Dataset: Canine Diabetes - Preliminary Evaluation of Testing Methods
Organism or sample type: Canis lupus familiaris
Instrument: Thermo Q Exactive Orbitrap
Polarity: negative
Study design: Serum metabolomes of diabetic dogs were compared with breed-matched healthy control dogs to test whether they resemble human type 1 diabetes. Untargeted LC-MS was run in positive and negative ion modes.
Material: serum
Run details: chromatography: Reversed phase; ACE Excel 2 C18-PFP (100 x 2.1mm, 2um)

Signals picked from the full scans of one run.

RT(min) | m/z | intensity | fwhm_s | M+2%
0.73 | 243.9183 | 2.4e5 | 1 | -
0.73 | 198.0251 | 2.1e5 | 1 | -
0.73 | 231.0094 | 2.1e5 | 1 | -
0.73 | 326.9946 | 2.1e5 | 1 | -
0.73 | 245.0569 | 2.0e5 | 1 | -
0.73 | 336.9080 | 9.6e4 | 1 | -
0.73 | 382.9563 | 8.7e4 | 1 | -
0.73 | 189.0039 | 5.6e5 | 2 | -
0.73 | 157.0141 | 5.2e5 | 2 | -
0.73 | 283.0008 | 4.5e5 | 2 | -
0.73 | 219.0144 | 4.2e5 | 2 | -
0.73 | 211.0789 | 4.2e5 | 2 | -
0.73 | 128.0353 | 4.1e5 | 2 | -
0.73 | 130.9985 | 3.0e5 | 1 | -
0.73 | 174.0168 | 2.5e5 | 1 | -
0.73 | 393.0809 | 2.5e5 | 1 | -
0.73 | 146.9936 | 2.4e5 | 1 | -
0.73 | 343.0138 | 2.3e5 | 1 | -
0.73 | 186.9884 | 2.2e5 | 1 | -
0.73 | 350.0163 | 1.9e5 | 1 | -
0.73 | 105.0190 | 1.1e5 | 2 | -
0.73 | 115.0400 | 1.1e5 | 2 | -
0.73 | 250.9928 | 9.8e4 | 1 | -
0.73 | 132.0301 | 4.2e5 | 3 | -
0.73 | 146.0590 | 4.1e5 | 2 | -
0.73 | 285.0544 | 4.0e5 | 1 | -
0.73 | 341.0158 | 3.8e5 | 1 | -
0.73 | 141.0194 | 3.6e5 | 2 | -
0.73 | 99.0084 | 3.4e5 | 3 | -
0.73 | 239.0412 | 3.3e5 | 2 | -
0.73 | 207.0149 | 3.3e5 | 2 | -
0.73 | 237.0252 | 2.9e5 | 2 | -
0.73 | 160.0380 | 2.8e5 | 3 | -
0.73 | 247.0240 | 2.5e5 | 4 | -
0.73 | 128.9830 | 2.2e5 | 1 | -
0.73 | 205.0003 | 2.0e5 | 1 | -
0.73 | 71.0129 | 5.7e5 | 1 | -
0.73 | 100.0163 | 3.1e5 | 2 | -
0.73 | 127.0036 | 2.8e5 | 2 | -
0.73 | 184.9478 | 1.1e5 | 3 | -
0.74 | 147.0298 | 6.2e5 | 2 | -
0.74 | 183.0068 | 4.5e5 | 3 | -
0.74 | 267.0359 | 3.9e5 | 3 | -
0.74 | 326.1289 | 3.3e5 | 2 | -
0.74 | 196.0548 | 2.8e5 | 2 | -
0.74 | 157.0087 | 2.0e5 | 1 | -
0.74 | 150.0229 | 3.9e5 | 1 | -
0.74 | 216.6931 | 3.2e5 | 2 | -
0.74 | 166.0439 | 3.1e5 | 2 | -
0.74 | 205.0352 | 2.6e5 | 2 | -
0.74 | 167.9973 | 3.9e5 | 2 | -
0.74 | 261.0369 | 3.1e5 | 1 | -
0.74 | 162.0405 | 2.1e5 | 2 | -
0.74 | 230.9840 | 2.1e5 | 2 | -
0.74 | 118.0271 | 2.1e5 | 3 | -
0.74 | 409.0803 | 2.1e5 | 1 | -
0.75 | 365.0898 | 5.2e5 | 2 | -
0.75 | 240.0332 | 4.2e5 | 2 | -
0.75 | 245.0428 | 2.3e5 | 1 | -
0.75 | 381.0850 | 2.2e5 | 1 | -
0.75 | 275.0537 | 1.7e5 | 2 | -
0.75 | 185.0034 | 1.5e5 | 1 | -
0.75 | 242.0514 | 5.3e5 | 2 | -
0.75 | 547.1691 | 4.6e5 | 2 | -
0.75 | 383.1000 | 4.4e5 | 2 | -
0.75 | 554.1591 | 3.5e5 | 1 | -
0.75 | 410.0989 | 2.5e5 | 2 | -
0.75 | 347.0789 | 2.0e5 | 1 | -
0.75 | 305.0545 | 1.9e5 | 2 | -
0.75 | 306.1000 | 1.8e5 | 1 | -
0.75 | 196.0145 | 1.8e5 | 3 | -
0.75 | 125.9908 | 1.6e5 | 2 | -
0.75 | 209.0303 | 6.0e5 | 5 | -
0.75 | 205.0520 | 5.4e5 | 2 | -
0.75 | 152.9957 | 4.3e5 | 2 | -
0.75 | 140.9863 | 3.7e5 | 3 | -
0.75 | 457.1013 | 3.3e5 | 2 | -
0.75 | 447.0319 | 2.3e5 | 1 | -
0.75 | 166.0277 | 2.2e5 | 3 | -
0.75 | 313.0414 | 2.0e5 | 1 | -
0.75 | 339.1106 | 1.8e5 | 1 | -
0.75 | 204.0567 | 1.6e5 | 1 | -
0.75 | 405.0801 | 1.6e5 | 1 | -
0.76 | 275.0216 | 6.3e5 | 2 | -
0.76 | 351.0737 | 5.9e5 | 2 | -
0.76 | 187.0375 | 5.2e5 | 3 | -
0.76 | 403.0818 | 3.7e5 | 1 | -
0.76 | 251.0407 | 3.4e5 | 4 | -
0.76 | 352.0941 | 2.7e5 | 2 | -
0.76 | 229.0479 | 2.6e5 | 3 | -
0.76 | 379.0692 | 2.5e5 | 2 | -
0.76 | 136.0073 | 2.4e5 | 2 | -
0.76 | 168.9811 | 2.2e5 | 2 | -
0.76 | 84.9507 | 2.1e5 | 2 | -
0.76 | 146.8668 | 2.0e5 | 4 | -
0.76 | 274.0251 | 1.9e5 | 1 | -
0.76 | 130.0509 | 1.7e5 | 3 | -
0.76 | 350.0774 | 1.7e5 | 1 | -
0.76 | 349.0960 | 1.4e5 | 2 | -
0.76 | 212.8398 | 1.3e5 | 1 | -
0.76 | 140.0025 | 8.8e4 | 1 | -
0.76 | 94.9804 | 2.5e5 | 2 | -
0.76 | 321.0439 | 2.3e5 | 1 | -
0.76 | 81.9777 | 2.2e5 | 3 | -
0.76 | 263.0193 | 1.9e5 | 2 | -
0.76 | 293.0319 | 1.9e5 | 2 | -
0.76 | 320.0485 | 1.5e5 | 1 | -
0.76 | 138.9707 | 5.4e5 | 2 | -
0.76 | 294.0694 | 4.6e5 | 2 | -
0.76 | 114.9842 | 3.2e5 | 2 | -
0.76 | 256.0596 | 3.2e5 | 5 | -
0.76 | 288.0528 | 2.5e5 | 2 | -
0.76 | 157.0272 | 2.0e5 | 1 | -
0.76 | 176.0056 | 2.0e5 | 1 | -
0.76 | 335.0232 | 1.7e5 | 2 | -
0.76 | 511.1291 | 1.6e5 | 1 | -
0.76 | 178.8154 | 1.6e5 | 2 | -
0.76 | 170.9968 | 1.5e5 | 2 | -
0.76 | 85.0092 | 9.2e4 | 1 | -
0.77 | 177.0021 | 5.2e5 | 2 | -
0.77 | 156.8953 | 5.1e5 | 4 | -
0.77 | 242.0793 | 4.7e5 | 2 | -
0.77 | 249.0421 | 2.6e5 | 2 | -
0.77 | 275.0919 | 2.0e5 | 1 | -
0.77 | 503.1429 | 1.5e5 | 1 | -
0.77 | 337.0939 | 1.2e5 | 1 | -
0.77 | 162.0088 | 1.1e5 | 1 | -
0.77 | 297.0736 | 3.6e5 | 2 | -
0.77 | 307.0474 | 2.9e5 | 2 | -
0.77 | 309.0639 | 2.9e5 | 2 | -
0.77 | 262.0735 | 2.4e5 | 1 | -
0.77 | 321.0630 | 2.0e5 | 2 | -
0.77 | 203.9833 | 1.9e5 | 1 | -
0.77 | 250.0933 | 1.8e5 | 2 | -
0.77 | 299.0700 | 1.6e5 | 1 | -
0.77 | 265.0737 | 1.5e5 | 1 | -
0.77 | 339.0736 | 1.3e5 | 1 | -
0.77 | 270.0552 | 1.3e5 | 2 | -
0.77 | 350.0305 | 1.1e5 | 2 | -
0.77 | 391.1012 | 1.1e5 | 1 | -
0.77 | 167.0126 | 1.0e5 | 3 | -
0.77 | 344.1019 | 6.4e5 | 2 | -
0.77 | 171.0412 | 3.7e5 | 2 | -
0.77 | 204.0041 | 3.7e5 | 3 | -
0.77 | 117.0363 | 2.4e5 | 1 | -
0.77 | 187.0189 | 2.2e5 | 3 | -
0.77 | 144.8694 | 1.8e5 | 4 | -
0.77 | 244.0267 | 1.6e5 | 1 | -
0.77 | 157.0618 | 1.5e5 | 2 | -
0.77 | 225.9864 | 1.4e5 | 2 | -
0.77 | 303.0020 | 1.4e5 | 1 | -
0.77 | 369.0851 | 1.3e5 | 1 | -
0.77 | 176.0928 | 1.2e5 | 2 | -
0.77 | 176.0561 | 1.2e5 | 1 | -
0.77 | 280.0309 | 1.2e5 | 1 | -
0.77 | 213.0658 | 9.6e4 | 2 | -
0.78 | 234.0662 | 5.0e5 | 2 | -
0.78 | 293.0680 | 3.1e5 | 2 | -
0.78 | 126.9223 | 2.6e5 | 3 | -
0.78 | 252.0658 | 2.0e5 | 2 | -
0.78 | 206.0016 | 1.7e5 | 1 | -
0.78 | 343.0897 | 1.4e5 | 2 | -
0.78 | 301.0036 | 1.3e5 | 2 | -
0.78 | 243.0173 | 1.3e5 | 4 | -
0.78 | 302.0060 | 9.0e4 | 1 | -
0.78 | 263.0574 | 8.0e4 | 1 | -
0.78 | 221.9972 | 5.6e5 | 2 | 35
0.78 | 166.0343 | 5.1e5 | 2 | -
0.78 | 216.9538 | 3.7e5 | 2 | -
0.78 | 279.9554 | 1.4e5 | 2 | -
0.78 | 214.9446 | 1.4e5 | 1 | -
0.78 | 283.9675 | 1.3e5 | 2 | -
0.78 | 136.8629 | 1.2e5 | 9 | -
0.78 | 281.9528 | 1.1e5 | 1 | -
0.78 | 182.9968 | 1.1e5 | 3 | -
0.78 | 154.0202 | 1.1e5 | 1 | -
0.78 | 251.0215 | 9.9e4 | 1 | -
0.78 | 394.1161 | 8.8e4 | 1 | -
0.78 | 280.1034 | 7.7e4 | 2 | -
0.78 | 116.0464 | 3.6e5 | 2 | -
0.78 | 254.0141 | 3.2e5 | 2 | -
0.78 | 256.0127 | 3.0e5 | 2 | -
0.78 | 350.0905 | 1.7e5 | 1 | -
0.78 | 172.0729 | 1.4e5 | 2 | -
0.78 | 248.0212 | 9.3e4 | 1 | -
0.78 | 252.9439 | 8.6e4 | 2 | -
0.78 | 347.9641 | 8.2e4 | 2 | -
0.78 | 307.1149 | 3.1e5 | 3 | -
0.78 | 377.0853 | 3.0e5 | 3 | -
0.78 | 166.0178 | 2.6e5 | 3 | -
0.78 | 143.0464 | 1.4e5 | 3 | -
0.78 | 140.8723 | 1.3e5 | 2 | -
0.78 | 349.1836 | 1.1e5 | 1 | -
0.78 | 346.0909 | 1.1e5 | 2 | -
0.78 | 74.0241 | 1.0e5 | 2 | -
0.78 | 220.9833 | 9.7e4 | 1 | -
0.78 | 310.1254 | 8.9e4 | 1 | -
0.78 | 349.9613 | 8.7e4 | 1 | -
0.78 | 285.9928 | 7.8e4 | 1 | -
0.79 | 179.0197 | 6.2e5 | 3 | -
